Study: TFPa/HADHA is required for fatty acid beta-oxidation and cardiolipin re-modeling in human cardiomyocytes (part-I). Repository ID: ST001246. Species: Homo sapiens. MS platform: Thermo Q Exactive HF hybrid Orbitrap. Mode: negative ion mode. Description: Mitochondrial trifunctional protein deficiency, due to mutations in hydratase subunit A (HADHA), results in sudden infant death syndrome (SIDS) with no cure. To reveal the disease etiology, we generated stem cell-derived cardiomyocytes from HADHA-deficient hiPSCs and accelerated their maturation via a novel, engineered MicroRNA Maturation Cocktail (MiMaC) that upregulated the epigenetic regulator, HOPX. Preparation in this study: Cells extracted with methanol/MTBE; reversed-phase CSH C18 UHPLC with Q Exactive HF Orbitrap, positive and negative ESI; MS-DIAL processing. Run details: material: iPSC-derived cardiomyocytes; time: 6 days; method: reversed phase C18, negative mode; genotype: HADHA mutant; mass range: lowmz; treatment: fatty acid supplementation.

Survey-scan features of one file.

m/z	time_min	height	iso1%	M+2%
302.0886	4.79	1.9e5	-	-
221.8916	4.80	5.6e5	-	-
316.1040	4.80	4.3e5	-	-
221.8984	4.80	3.0e5	-	-
222.1425	4.80	2.7e5	-	-
888.0533	4.80	1.8e5	-	-
222.1494	4.80	1.5e5	-	-
212.0861	4.82	9.9e5	-	-
212.1301	4.82	8.9e5	11	-
763.5982	4.84	7.1e5	45	-
212.0932	4.84	2.8e5	-	-
568.4953	4.84	2.5e5	54	-
210.1442	4.84	2.2e5	-	-
922.5799	4.84	1.7e5	-	-
816.5352	4.84	1.6e5	-	-
770.5358	4.84	1.6e5	-	-
554.4790	4.84	1.5e5	-	-
674.4854	4.84	1.2e5	-	-
744.5209	4.84	1.2e5	-	-
210.1504	4.84	1.2e5	-	-
811.5337	4.85	1.6e5	-	-
146.0236	4.85	1.4e5	-	-
212.0209	4.86	7.2e5	-	-
211.2302	4.86	1.6e5	-	-
788.5236	4.87	9.5e5	57	-
165.0400	4.87	2.6e5	-	-
815.5551	4.87	1.2e5	-	-
758.5792	4.88	2.5e5	51	-
239.0594	4.88	2.2e5	-	-
212.0523	4.88	1.7e5	-	-
253.0752	4.88	1.3e5	-	-
208.3502	4.89	1.6e5	-	-
212.1000	4.89	1.5e5	-	-
212.0182	4.89	8.8e5	10	-
215.8969	4.90	1.7e5	-	-
688.4933	4.92	4.1e5	48	-
722.5118	4.92	1.3e5	-	-
796.5520	4.93	5.0e5	43	-
762.5307	4.93	4.9e5	49	-
760.5138	4.93	2.4e5	-	-
898.5806	4.93	2.0e5	56	-
311.1687	4.93	1.7e5	-	-
787.5334	4.93	1.7e5	-	-
204.3952	4.93	1.6e5	-	-
792.5311	4.93	1.6e5	76	78
594.5107	4.93	7.4e5	36	-
212.1337	4.93	7.1e5	9	-
775.5984	4.93	5.7e5	46	-
204.1442	4.93	3.7e5	-	-
892.6089	4.93	3.6e5	65	-
580.4951	4.93	3.1e5	45	-
799.5512	4.93	2.8e5	59	-
742.5398	4.93	2.6e5	-	-
204.1503	4.93	2.1e5	-	-
481.3307	4.93	2.0e5	-	-
884.5658	4.93	1.8e5	-	-
256.0830	4.93	1.6e5	-	-
761.5836	4.93	1.6e5	-	-
151.0389	4.93	1.2e5	-	-
197.1363	4.95	4.7e5	-	-
873.5882	4.95	3.8e5	61	-
901.5836	4.95	3.7e5	51	-
595.1017	4.95	2.7e5	-	-
197.1421	4.95	2.6e5	-	-
197.3872	4.95	2.2e5	-	-
596.1029	4.95	1.9e5	-	-
788.1462	4.95	1.4e5	-	-
752.5442	4.96	9.8e5	-	-
667.1415	4.96	3.8e5	-	-
668.1423	4.96	3.0e5	64	-
304.2480	4.96	2.0e5	-	-
212.0556	4.96	2.3e5	-	-
212.9245	4.96	1.7e5	-	-
239.0953	4.96	1.5e5	-	-
208.3533	4.96	1.5e5	-	-
413.3638	4.97	1.8e5	-	-
810.5290	4.98	3.5e5	51	-
577.4149	4.98	2.7e5	23	-
359.1535	4.98	2.5e5	-	-
187.6345	4.98	2.5e5	-	-
508.3759	4.98	2.3e5	-	-
211.2275	4.98	2.3e5	-	-
753.5458	4.98	2.1e5	-	-
341.1276	4.98	1.7e5	-	-
743.5249	4.98	1.4e5	-	-
749.1636	4.98	1.4e5	-	-
849.4601	4.98	6.0e5	68	-
187.3836	4.98	5.2e5	-	-
187.3889	4.98	2.9e5	-	-
135.0347	4.98	2.3e5	-	-
403.3065	4.98	1.5e5	-	-
187.6396	4.98	1.2e5	-	-
212.0155	4.99	6.3e5	-	-
393.2847	5.00	2.1e5	-	-
212.1280	5.01	6.2e5	-	-
417.3224	5.01	2.1e5	-	-
115.0752	5.01	1.3e5	-	-
689.4969	5.01	1.2e5	-	-
224.0272	5.02	3.8e5	-	-
225.0617	5.02	3.5e5	-	-
778.5617	5.02	2.8e5	-	-
191.1311	5.02	1.9e5	-	-
107.0239	5.02	1.8e5	-	-
445.3537	5.02	1.6e5	-	-
241.0563	5.02	1.0e6	-	-
166.0395	5.02	8.1e5	-	-
149.0085	5.02	7.4e5	-	-
298.0465	5.02	2.8e5	-	-
225.0249	5.02	2.8e5	-	-
212.0558	5.02	2.3e5	-	-
846.5281	5.02	1.8e5	-	-
299.0440	5.02	1.7e5	-	-
199.1698	5.02	1.4e5	-	-
943.2063	5.02	1.3e5	-	-
571.4889	5.03	4.1e5	26	-
507.4891	5.03	2.7e5	-	-
543.4665	5.04	7.6e5	38	30
667.4732	5.04	1.9e5	67	-
123.0552	5.04	1.3e5	-	-
141.8778	5.04	1.3e5	-	-
389.2907	5.04	1.2e5	-	-
141.0001	5.05	5.7e5	-	-
215.8994	5.05	1.6e5	-	-
208.3504	5.05	1.4e5	-	-
212.1282	5.06	6.7e5	-	-
159.0666	5.07	1.9e5	-	-
810.5667	5.09	8.3e5	47	-
792.5466	5.09	2.4e5	-	-
122.0348	5.09	2.1e5	-	-
171.0663	5.09	1.3e5	-	-
367.2441	5.09	8.9e5	20	27
804.5771	5.09	7.8e5	40	12
899.6034	5.09	6.7e5	53	-
873.5884	5.09	5.6e5	48	-
777.5590	5.09	5.5e5	43	-
139.0059	5.09	5.0e5	-	-
136.8905	5.09	4.9e5	-	-
696.4988	5.09	4.7e5	32	-
827.5630	5.09	3.5e5	-	-
836.5436	5.09	2.9e5	-	-
116.9273	5.09	2.8e5	-	-
743.5323	5.09	2.4e5	-	-
164.0456	5.09	2.4e5	-	-
822.5675	5.09	1.9e5	-	-
135.8937	5.09	1.8e5	-	-
211.2286	5.09	1.8e5	-	-
864.5742	5.09	1.8e5	-	-
121.0395	5.09	1.7e5	-	-
212.9271	5.09	1.7e5	-	-
473.2827	5.09	1.7e5	-	-
208.3538	5.09	1.5e5	-	-
760.5173	5.09	1.4e5	-	-
910.5807	5.09	1.3e5	-	-
481.3306	5.09	1.3e5	-	-
744.5234	5.09	1.3e5	-	-
819.5518	5.09	1.3e5	-	-
924.5951	5.09	1.2e5	-	-
489.3954	5.10	4.8e5	30	-
212.0900	5.10	4.0e5	-	-
796.5512	5.10	4.0e5	55	-
101.9325	5.10	3.4e5	-	-
734.5145	5.10	2.0e5	-	-
331.2673	5.10	1.9e5	-	-
434.3384	5.10	1.8e5	-	-
156.9800	5.10	1.6e5	-	-
145.0508	5.10	1.4e5	-	-
521.3850	5.10	1.3e5	-	-
818.5480	5.10	1.3e5	-	-
212.1304	5.11	7.9e5	-	-
159.9746	5.11	4.2e5	-	-
114.9351	5.11	2.6e5	-	-
508.3500	5.11	1.5e5	33	-
178.0614	5.11	1.3e5	-	-
394.2631	5.12	7.0e5	26	-
115.9195	5.12	6.3e5	-	-
801.5673	5.12	2.0e5	-	-
916.6017	5.12	1.9e5	-	-
212.0152	5.13	6.6e5	-	-
116.9333	5.13	1.5e5	-	-
212.0524	5.13	1.2e5	-	-
836.5827	5.13	7.0e5	46	-
287.9944	5.13	2.6e5	-	-
212.0184	5.15	8.6e5	-	-
854.5921	5.15	7.0e5	49	20
344.1355	5.15	6.1e5	-	-
212.0999	5.15	1.7e5	-	-
148.0506	5.15	1.5e5	-	-
582.5109	5.15	1.4e5	-	-
120.0555	5.16	3.9e5	-	-
131.0352	5.16	1.2e5	-	-
493.3608	5.17	3.3e5	27	-
134.0348	5.17	2.2e5	-	-
215.8963	5.17	1.5e5	-	-
876.6145	5.17	1.5e5	69	-
212.1332	5.17	7.9e5	-	-
230.0488	5.17	2.1e5	-	-
112.9844	5.17	1.4e5	-	-
345.1374	5.17	1.2e5	-	-
146.0237	5.17	1.2e5	-	-
812.5831	5.18	8.2e5	53	-
118.0398	5.18	4.3e5	-	-
302.0886	5.18	1.9e5	-	-
135.0348	5.18	1.7e5	-	-
288.0307	5.18	1.5e5	-	-
800.5827	5.19	6.9e5	53	10
212.0933	5.19	2.4e5	-	-
157.0509	5.19	1.6e5	-	-
508.3501	5.19	1.6e5	-	-
449.3126	5.20	9.6e5	-	-
672.4985	5.20	4.5e5	20	-
804.5165	5.20	4.3e5	45	-
786.5669	5.20	2.3e5	-	-
279.2329	5.20	2.1e5	-	-
282.2521	5.20	1.6e5	-	-
303.2331	5.20	1.6e5	-	-
294.1795	5.20	1.5e5	-	-
369.2413	5.20	1.4e5	-	-
101.7339	5.20	1.2e5	-	-
394.2630	5.21	4.0e5	30	-
790.5023	5.21	1.7e5	-	-
155.0704	5.21	1.3e5	-	-
393.2843	5.21	1.2e5	-	-
180.6284	5.23	9.2e5	-	-
822.4400	5.23	5.4e5	56	-
180.6335	5.23	4.7e5	11	-
180.8792	5.23	4.1e5	-	-
785.5094	5.23	3.0e5	64	-
722.1605	5.23	2.8e5	46	-
101.9325	5.23	2.5e5	-	-
838.5996	5.23	2.5e5	39	-
180.8843	5.23	2.1e5	-	-
907.5653	5.23	1.5e5	45	-
722.8512	5.23	1.5e5	-	-
1055.7900	5.23	1.5e5	-	-
619.4620	5.24	1.7e5	-	-
715.5748	5.25	3.3e5	63	-
582.5302	5.25	2.4e5	-	-
584.5009	5.25	1.6e5	-	-
212.0863	5.26	8.5e5	7	-
212.0146	5.26	4.2e5	-	-
567.5109	5.26	2.8e5	-	-
212.0487	5.26	1.4e5	-	-
828.5770	5.28	7.1e5	59	-
748.9152	5.30	2.9e5	53	-
811.5261	5.30	2.9e5	-	-
830.5334	5.30	2.9e5	61	-
367.2441	5.30	2.8e5	-	-
768.5450	5.30	2.6e5	-	-
311.1687	5.30	2.3e5	-	-
1080.8054	5.30	1.5e5	-	-
933.5809	5.30	1.3e5	-	-
187.1323	5.31	1.0e6	-	-
187.1377	5.31	5.9e5	12	-
848.4549	5.31	5.8e5	49	-
187.3831	5.31	5.1e5	-	-
839.5647	5.31	3.6e5	-	-
325.1842	5.31	3.4e5	-	-
802.5984	5.31	3.0e5	49	-
672.4982	5.31	2.9e5	-	-
187.3885	5.31	2.8e5	-	-
210.1443	5.31	2.7e5	-	-
211.2266	5.31	1.6e5	-	-
339.2000	5.31	1.6e5	-	-
198.1497	5.31	1.4e5	-	-
210.1501	5.31	1.2e5	-	-
866.5928	5.31	2.5e5	-	-
198.1442	5.31	2.3e5	-	-
718.5404	5.31	2.1e5	-	-
813.5486	5.31	1.8e5	-	-
304.2453	5.32	2.5e5	-	-
874.5806	5.32	2.4e5	-	-
519.4059	5.33	9.0e5	36	-
121.0396	5.33	1.4e5	-	-
509.3768	5.33	1.2e5	-	-
854.5925	5.34	4.3e5	-	-
894.6237	5.34	2.8e5	69	-
815.6303	5.34	1.4e5	-	-
870.6146	5.34	2.6e5	-	-
533.4220	5.34	1.6e5	-	-
159.0663	5.34	1.3e5	-	-
214.0797	5.35	6.3e5	-	-
567.5110	5.35	5.7e5	33	-
114.9350	5.35	1.6e5	-	-
202.9868	5.35	1.4e5	-	-
828.6139	5.35	1.2e5	-	-
687.5457	5.36	2.6e5	-	-
900.5958	5.36	1.9e5	-	-
557.4819	5.36	1.7e5	-	-
212.0203	5.37	7.9e5	-	-
714.5093	5.39	6.7e5	53	-
760.5297	5.39	4.1e5	57	-
728.5247	5.39	3.5e5	-	-
710.5138	5.39	7.4e5	47	-
204.6542	5.39	6.0e5	-	-
204.8990	5.39	5.8e5	-	-
819.6873	5.39	3.1e5	-	-
204.9050	5.39	2.9e5	-	-
744.5524	5.40	1.0e6	38	-
378.2759	5.40	7.3e5	-	-
230.0488	5.40	3.5e5	-	-
818.1448	5.40	2.3e5	-	-
331.2673	5.40	2.1e5	-	-
181.1326	5.40	2.0e5	-	-
185.1312	5.40	1.9e5	-	-
199.1698	5.40	1.8e5	-	-
820.0251	5.40	1.5e5	-	-
212.0590	5.42	3.8e5	-	-
796.5481	5.42	1.4e5	-	-
816.5580	5.42	2.0e5	37	-
239.0593	5.42	1.7e5	-	-
672.4978	5.43	2.0e5	-	-
165.0400	5.43	2.0e5	-	-
304.2492	5.43	1.6e5	-	-
212.0149	5.44	5.9e5	-	-
212.0848	5.45	9.3e5	-	-
762.5454	5.45	3.3e5	46	-
212.0967	5.45	1.6e5	-	-
854.5928	5.46	8.8e5	61	19
120.0554	5.46	2.2e5	-	-
191.6351	5.46	1.6e5	-	-
212.1312	5.46	8.9e5	-	-
208.3511	5.46	1.8e5	-	-
215.8978	5.46	1.5e5	-	-
212.0181	5.47	8.4e5	-	-
212.1340	5.47	5.7e5	-	-
926.6118	5.47	1.7e5	54	-
282.2520	5.48	2.2e5	-	-
393.2846	5.48	1.4e5	-	-
894.6246	5.49	5.7e5	58	23
832.5996	5.49	5.5e5	-	-
621.5213	5.49	4.1e5	50	-
149.1315	5.49	2.5e5	-	-
211.1521	5.49	1.9e5	-	-
211.2261	5.49	1.6e5	-	-
149.1352	5.49	1.3e5	-	-
791.6289	5.50	2.1e5	30	-
880.6085	5.50	1.4e5	-	-
696.4882	5.50	1.4e5	-	-
508.3762	5.50	1.3e5	-	-
770.5716	5.50	1.3e5	-	-
697.4914	5.50	1.2e5	-	-
118.0398	5.50	3.5e5	-	-
156.0557	5.50	1.4e5	-	-
212.0523	5.50	1.2e5	-	-
803.1072	5.51	2.3e5	-	-
912.5968	5.51	1.3e5	-	-
826.5983	5.52	3.9e5	59	-
806.5900	5.52	3.1e5	46	-
901.6188	5.52	2.9e5	62	-
804.1074	5.52	2.3e5	79	25
786.6112	5.52	2.2e5	-	-
179.1311	5.52	1.7e5	-	-
212.0844	5.53	9.1e5	-	-
114.9350	5.53	1.9e5	-	-
149.0085	5.54	8.3e5	-	-
1026.2553	5.54	7.6e5	98	51
225.0617	5.54	5.2e5	-	-
224.0270	5.54	4.2e5	-	-
225.0249	5.54	2.7e5	-	-
777.5644	5.54	1.9e5	-	-
171.1381	5.54	1.7e5	-	-
341.1275	5.54	1.3e5	-	-
798.5270	5.54	1.3e5	-	-
297.0471	5.55	9.7e5	15	-
241.0562	5.55	9.6e5	-	-
1025.2542	5.55	7.1e5	-	-
256.0828	5.55	1.4e5	-	-
1027.1620	5.55	1.2e5	-	-
577.4148	5.56	2.5e5	-	-
619.4619	5.56	1.8e5	60	-
533.4064	5.56	1.4e5	-	-
133.0395	5.56	1.2e5	-	-
842.5919	5.57	8.2e5	51	-
762.5426	5.57	5.6e5	40	-
134.8935	5.57	4.7e5	-	-
191.6405	5.57	3.4e5	-	-
191.8911	5.57	1.6e5	-	-
829.5363	5.57	1.5e5	-	-
405.3041	5.57	1.3e5	-	-
849.5471	5.57	1.3e5	-	-
339.2000	5.57	1.2e5	-	-
420.3230	5.57	1.2e5	-	-
191.6349	5.57	6.6e5	-	-
866.4660	5.57	3.5e5	57	-
191.8858	5.57	3.1e5	-	-
562.5206	5.57	1.8e5	-	-
294.1795	5.57	1.6e5	-	-
199.1699	5.57	1.4e5	-	-
417.3222	5.57	1.4e5	-	-
156.9800	5.57	1.3e5	-	-
834.5280	5.57	1.3e5	-	-
115.9195	5.58	3.9e5	-	-
394.2628	5.58	2.7e5	-	-
625.5167	5.59	6.4e5	36	-
214.0797	5.59	6.0e5	8	-
848.5430	5.59	3.7e5	-	-
598.4968	5.59	2.9e5	-	-
139.0059	5.59	2.7e5	-	-
311.1688	5.59	2.3e5	-	-
101.9325	5.59	2.2e5	-	-
